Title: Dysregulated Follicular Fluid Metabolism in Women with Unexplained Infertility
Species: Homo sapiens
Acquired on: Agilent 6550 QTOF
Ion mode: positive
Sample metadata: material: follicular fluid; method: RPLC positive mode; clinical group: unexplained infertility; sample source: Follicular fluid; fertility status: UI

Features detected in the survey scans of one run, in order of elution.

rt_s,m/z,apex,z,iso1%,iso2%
80,276.1398,3.1e3,-,-,-
80,132.0430,2.8e3,-,-,-
80,225.1066,2.8e3,-,-,-
80,102.0512,2.7e3,-,-,-
80,171.0960,2.5e3,-,-,-
80,121.0628,2.4e3,-,-,-
80,294.1503,2.1e3,-,-,-
80,230.1103,2.0e3,-,-,-
80,165.0525,2.0e3,-,-,-
80,287.0984,1.9e3,-,-,-
80,156.1354,1.9e3,-,-,-
80,277.1000,1.7e3,-,-,-
80,232.9819,1.7e3,-,-,-
80,244.1137,1.5e3,-,-,-
80,215.0135,1.5e3,-,-,-
80,305.0938,1.2e3,-,-,-
80,287.1406,1.1e3,-,-,-
80,297.0464,8.4e2,-,-,-
80,251.0876,7.4e2,-,-,-
80,225.0711,6.9e2,-,-,-
85,112.0744,1.7e4,-,-,-
85,201.0401,1.5e4,1,16,-
85,160.1306,1.4e4,-,-,-
85,129.1003,1.4e4,-,-,-
85,170.0893,1.3e4,-,-,-
85,188.0328,9.0e3,-,-,-
85,115.0050,8.9e3,-,-,-
85,174.1458,7.9e3,-,-,-
85,222.1090,7.8e3,-,-,-
85,183.0979,6.4e3,-,-,-
85,186.1098,5.7e3,-,-,-
85,119.0262,5.5e3,-,-,-
85,180.0990,5.4e3,-,-,-
85,143.9968,4.8e3,-,-,-
85,231.0390,4.4e3,1,26,-
85,197.0758,4.3e3,-,-,-
85,104.0686,3.8e3,-,-,-
85,197.0291,3.3e3,-,-,-
85,195.0325,2.9e3,-,-,-
85,129.0196,2.8e3,-,-,-
85,406.1371,2.6e3,1,23,-
85,183.0625,2.6e3,-,-,-
85,215.1215,2.4e3,-,-,-
85,290.1107,2.2e3,-,-,-
85,105.0331,1.6e3,-,-,-
85,114.9823,1.4e3,-,-,-
85,100.1102,1.4e3,-,-,-
85,174.0518,1.3e3,-,-,-
85,145.0320,1.0e3,-,-,-
85,142.0626,1.0e3,-,-,-
85,328.1705,9.5e2,-,-,-
85,258.1283,8.6e2,-,-,-
88,132.9707,1.2e4,-,-,-
88,191.0113,9.8e3,-,-,-
88,130.9768,6.5e3,-,-,-
88,152.0681,6.2e3,-,-,-
88,139.0712,6.0e3,-,-,-
88,197.0023,6.0e3,-,-,-
88,151.0587,4.9e3,-,-,-
88,134.9674,4.8e3,-,-,-
88,124.0839,4.2e3,-,-,-
88,193.0085,4.0e3,-,-,-
88,231.0807,3.8e3,-,-,-
88,177.0313,3.0e3,-,-,-
88,229.1489,2.9e3,-,-,-
88,213.1068,2.3e3,-,-,-
88,333.1011,2.3e3,-,-,-
88,189.9685,2.2e3,-,-,-
88,255.0436,2.1e3,-,-,-
88,131.9273,2.0e3,-,-,-
88,233.0758,2.0e3,-,-,-
88,112.9761,1.9e3,-,-,-
88,168.0486,1.7e3,-,-,-
88,304.0769,1.7e3,-,-,-
88,206.9836,1.7e3,-,-,-
88,121.0226,1.6e3,-,-,-
88,163.0339,1.5e3,-,-,-
88,150.9393,1.5e3,-,-,-
88,403.1049,1.5e3,-,-,-
88,255.1158,1.5e3,-,-,-
88,217.0131,1.4e3,-,-,-
88,141.0619,1.4e3,-,-,-
88,102.1260,1.4e3,-,-,-
88,193.0803,1.4e3,-,-,-
88,291.1153,1.2e3,-,-,-
88,219.0952,1.1e3,-,-,-
88,146.9919,1.1e3,-,-,-
88,272.0513,9.3e2,-,-,-
88,219.0181,7.7e2,-,-,-
92,102.0898,1.5e4,1,6,-
92,194.1143,1.1e4,-,-,-
92,159.1104,8.0e3,-,-,-
92,113.9620,6.5e3,-,-,-
92,116.1053,6.2e3,-,-,-
92,296.1309,6.1e3,1,25,-
92,168.1097,5.8e3,-,-,-
92,158.9710,5.7e3,-,-,-
92,159.0888,4.7e3,-,-,-
92,256.1122,2.7e3,-,-,-
92,155.1147,2.7e3,-,-,-
